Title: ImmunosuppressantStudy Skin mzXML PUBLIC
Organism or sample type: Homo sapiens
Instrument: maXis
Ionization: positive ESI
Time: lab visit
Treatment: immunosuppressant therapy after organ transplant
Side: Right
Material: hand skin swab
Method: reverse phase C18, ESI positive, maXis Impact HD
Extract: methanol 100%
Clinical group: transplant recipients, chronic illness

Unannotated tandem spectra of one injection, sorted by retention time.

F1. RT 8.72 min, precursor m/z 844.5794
25-100%: 844.579
5-25%: 795.545	738.509	737.501	679.460	622.425	621.415	564.377	563.380	559.525	505.338	447.295	429.281	389.252	291.212	255.237	233.180	228.205	227.200	215.146	175.133	157.100	133.084	117.091
0-5%: 843.017	842.584	841.560	796.540	680.469	506.335	445.274	309.183	255.155	197.118	177.111	157.126

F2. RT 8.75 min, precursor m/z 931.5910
25-100%: 931.589	283.260	255.232	227.200
5-25%: 929.637	929.102	928.575	927.570	871.871	845.588	764.553	650.225	587.570	587.432	575.388	570.306	569.318	525.272	520.106	453.207	349.172	345.310	316.145	312.292	293.204	284.267	283.214	256.233	234.022	228.203	142.074	137.062	133.079	81.061
0-5%: 470.328	419.231

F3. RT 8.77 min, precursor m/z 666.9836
25-100%: 664.476	663.947	663.467	651.759	645.415	611.032	551.329	537.280	485.343	447.295	427.307	411.234	399.912	293.146	291.365	255.228	255.160	237.107	231.194	227.198	225.109	223.138	199.161	185.141	185.089	184.073	177.112	175.126	173.155	133.085	117.091	97.063	86.095

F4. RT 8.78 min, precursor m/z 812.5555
25-100%: 791.529	591.379	559.527	399.235	320.211	261.170	255.155	203.129	200.122	117.091	87.043
5-25%: 810.681	806.063	765.502	691.447	629.392	588.859	545.418	457.222	418.247	417.253	376.881	341.206	319.217	255.231	185.100	183.106	177.110	175.133	157.120	145.081

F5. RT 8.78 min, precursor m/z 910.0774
25-100%: 910.074	283.261	255.233	227.199
5-25%: 908.048	907.667	907.107	906.053	905.550	874.106	806.447	692.374	646.412	608.436	570.306	527.347	526.293	500.363	469.257	455.329	427.892	404.121	393.207	357.069	345.186	325.124	311.298	284.266	256.237	254.242	203.181	193.112	177.114	175.113	157.107	103.077

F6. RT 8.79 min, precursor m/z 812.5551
25-100%: 812.556	811.023	809.631	649.411	565.262	559.411	531.296	417.243	233.174	229.143	221.139	215.170	203.128	175.136	117.093	87.044
5-25%: 810.037	792.536	791.940	765.501	707.454	636.571	611.904	589.354	557.419	526.314	483.379	457.275	436.715	313.724	283.259	232.129	222.140	219.099	204.114	87.073

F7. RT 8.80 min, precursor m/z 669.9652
25-100%: 669.964
5-25%: 668.431	666.917	429.280	311.224	185.889	173.153	133.084	115.109
0-5%: 654.095	602.409	485.346	447.293	445.309	387.278	377.243	375.896	370.259	369.257	317.879	233.034	228.134	219.137	209.027	190.102	185.127	179.105	175.148	117.092

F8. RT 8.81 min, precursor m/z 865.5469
25-100%: 865.546	863.630	283.261	255.232	227.202
5-25%: 863.563	862.207	862.028	861.539	796.542	679.448	621.417	605.380	509.901	470.932	447.280	437.244	393.207	390.254	358.251	349.955	317.889	309.222	305.104	300.732	256.236	233.175	229.210	228.204	199.100	198.084	176.137	157.110	133.085	117.095	115.073

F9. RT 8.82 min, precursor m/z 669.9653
25-100%: 669.966
0-5%: 668.443	667.480	667.327	666.921	659.480	583.926	525.405	488.316	429.277	427.237	417.221	371.232	369.258	311.210	233.113	173.154	171.011	169.030	139.085	135.080	115.110	101.059

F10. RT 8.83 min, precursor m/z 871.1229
25-100%: 795.544	737.501	679.456	621.412	564.376	563.378	506.332	505.331	447.290	429.281	389.247	313.198	233.173	176.137	175.133	117.091
5-25%: 867.044	854.577	793.524	738.498	681.463	680.458	662.393	622.423	619.400	616.459	546.380	545.367	448.298	390.257	371.241	331.209	291.214	234.179	157.120	108.083

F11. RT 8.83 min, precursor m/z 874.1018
25-100%: 874.103
5-25%: 872.589	853.590	739.504	738.504	737.501	679.462	621.421	564.379	563.380	505.338	447.291	389.254	331.212	233.177	117.091
0-5%: 871.627	871.109	844.527	844.038	843.527	681.462	681.406	680.464	622.425	604.407	506.346	391.255	313.194	291.219	283.255	251.185	190.892	175.132	157.123	115.077

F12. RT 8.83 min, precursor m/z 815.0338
25-100%: 815.039	227.201	87.044
5-25%: 811.546	708.449	592.379	558.421	557.422	553.300	533.335	514.391	513.396	417.249	337.111	293.143	283.264	261.169	255.233	249.112	247.100	239.147	233.178	221.139	203.129	197.222	194.080	190.924	188.103	179.107	177.110	174.085	166.092	149.097	144.078	133.086	131.071

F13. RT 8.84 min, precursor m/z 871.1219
25-100%: 853.588	795.543	739.505	738.507	737.501	679.461	622.424	621.420	563.375	505.335	503.323	448.293	447.293	390.255	389.251	371.243	331.216	291.217	233.176	215.145	175.133	157.122	157.102	117.091
5-25%: 869.612	867.588	854.585	796.540	719.489	680.463	677.440	564.373	407.297	349.257	255.156	87.046

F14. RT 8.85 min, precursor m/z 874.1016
25-100%: 874.102
5-25%: 853.587	738.507	737.502	680.467	679.460	622.410	621.414	505.337	448.302	447.293	390.257	389.247	313.204	291.215	233.175	186.127	175.132	157.099	117.090	115.078
0-5%: 872.519	871.600	844.530	799.513	796.541	795.535	677.450	563.375	562.368	561.359	506.341	445.272	430.285	371.244	331.208

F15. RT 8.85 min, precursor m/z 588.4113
25-100%: 588.404	586.460	566.376	564.381	505.336	467.305	448.297	447.290	437.785	429.278	409.265	397.347	389.249	387.234	380.243	371.241	351.225	331.204	317.174	307.189	305.184	135.119	125.101	117.090

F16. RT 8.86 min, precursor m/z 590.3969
25-100%: 590.396	588.550	117.091
5-25%: 588.388	587.539	587.486	587.435	563.374	525.339	506.331	505.332	503.314	496.336	487.334	448.296	447.296	438.288	429.787	390.255	389.256	380.247	371.241	327.337	317.169	313.193	310.313	309.327	307.188

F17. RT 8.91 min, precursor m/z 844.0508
25-100%: 844.052
5-25%: 841.618	841.577	841.063	417.248	414.264	359.199	317.884	261.167	233.174	223.097	204.129	203.125	87.044
0-5%: 842.070	833.051	782.837	729.381	707.453	689.441	649.411	641.414	573.349	559.520	488.342	458.292	405.245	345.240	341.195	255.234	247.831	233.032	227.204	200.121	117.089	115.066

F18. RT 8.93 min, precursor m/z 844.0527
25-100%: 844.054	203.128
5-25%: 841.591	841.527	823.549	769.959	765.490	718.465	691.448	649.406	589.350	573.362	525.374	507.391	457.280	430.306	417.250	406.752	399.234	319.212	261.170	255.153	227.201	199.170	199.148	99.077	87.043
0-5%: 806.584	766.507	350.977	313.190	217.182	118.094	117.099

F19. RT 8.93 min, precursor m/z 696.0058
25-100%: 694.476	693.457	692.965	692.458	673.117	649.393	601.428	563.372	485.338	445.321	436.953	429.272	405.275	387.281	371.255	369.267	368.952	340.156	329.215	311.228	295.894	255.161	231.193	195.110	175.136	173.154	149.089	148.128	141.051	115.112	101.073	99.079

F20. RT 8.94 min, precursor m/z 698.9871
25-100%: 698.986
5-25%: 417.228	371.241	173.151
0-5%: 697.015	640.704	627.925	612.417	540.253	487.313	462.210	459.345	391.074	387.220	383.163	329.216	311.214	295.902	255.156	237.228	227.204	214.169	206.121	197.115	194.120	170.036	169.030	163.077	121.104	89.060

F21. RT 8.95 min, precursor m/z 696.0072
25-100%: 694.495	693.518	692.457	371.243	369.256	311.213	287.152	231.193	173.152	115.108
5-25%: 693.408	692.964	661.461	657.390	601.435	543.375	541.939	517.783	352.964	307.244	295.901	289.231	263.017	258.976	233.171	185.130	178.102

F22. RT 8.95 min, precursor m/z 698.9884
25-100%: 698.989
5-25%: 317.874	173.154	115.114
0-5%: 697.329	545.403	545.369	544.383	543.370	485.341	431.347	429.284	417.225	371.243	315.187	311.219	231.194	227.124	217.105	205.047	185.135	174.157	173.124	167.071	133.087	99.039

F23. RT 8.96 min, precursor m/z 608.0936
25-100%: 606.473	605.434	604.440	563.381	516.336	506.342	505.332	496.328	487.325	467.308	448.299	447.290	438.789	409.270	389.248	332.206	313.198	291.225	233.174	215.185	175.132	87.045

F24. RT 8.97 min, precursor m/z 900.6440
25-100%: 854.598	853.588	796.545	795.545	738.518	737.502	679.511	679.459	622.423	621.417	563.374	505.339	447.292	389.245	331.225	313.199	291.216	233.173	215.143	175.133	157.126	117.091	115.073
5-25%: 739.504	680.458	619.407	564.376	506.321	383.179	371.242	293.204	292.220	273.187	262.185	177.140	177.110

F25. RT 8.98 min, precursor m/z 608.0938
25-100%: 606.448	605.418	563.376	525.352	505.333	496.339	448.290	447.297	437.290	409.260	390.253	389.252	381.243	380.744	371.243	351.226	331.197	291.207	255.154	233.175	197.113	79.055

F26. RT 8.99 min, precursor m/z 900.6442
25-100%: 795.543	738.508	737.507	679.455	621.420	564.384	563.377	505.336	447.295	389.250	291.215	233.174	175.132	157.122	117.091	115.076
5-25%: 853.592	680.468	622.419	620.406	561.365	546.362	545.367	543.312	534.372	487.323	429.285	371.242	331.206	273.211	271.145	234.178	227.204	186.124	176.137	99.080

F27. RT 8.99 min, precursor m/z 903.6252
25-100%: 903.626
5-25%: 902.114	901.610	854.580	853.590	796.552	795.545	778.508	738.506	737.503	680.456	679.459	677.448	621.417	564.373	563.378	527.352	505.334	504.322	503.321	447.291	389.248	314.204	313.201	291.217	233.176	215.141	206.132	186.125	175.134	159.144	157.122	119.103	117.091	115.074	101.095

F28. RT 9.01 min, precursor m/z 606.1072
25-100%: 604.413	603.415	564.378	563.376	561.364	545.863	525.352	506.332	505.335	467.302	448.302	447.293	445.277	438.286	409.262	390.252	389.253	380.245	351.223	342.221	331.208	313.202	233.177	175.132	117.091	97.069

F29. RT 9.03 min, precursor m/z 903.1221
25-100%: 903.124
5-25%: 795.541	738.499	737.500	680.463	679.462	622.422	621.420	563.373	505.336	448.293	447.290	389.252	331.210	175.133	117.091
0-5%: 901.600	900.637	899.644	854.590	853.581	797.559	796.549	777.534	678.450	603.405	565.393	561.361	506.337	390.253	302.210	273.163	233.176	176.135	157.120	115.074

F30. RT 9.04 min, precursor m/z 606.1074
25-100%: 604.410	603.443	603.405	563.379	506.336	505.335	487.322	448.303	447.294	409.768	389.251	331.206	255.155
5-25%: 557.501	507.350	503.316	496.332	467.804	467.323	458.296	445.280	438.286	429.288	409.270	371.243	351.225	319.177	317.182	317.154	291.219	197.115	157.102	115.073	87.046
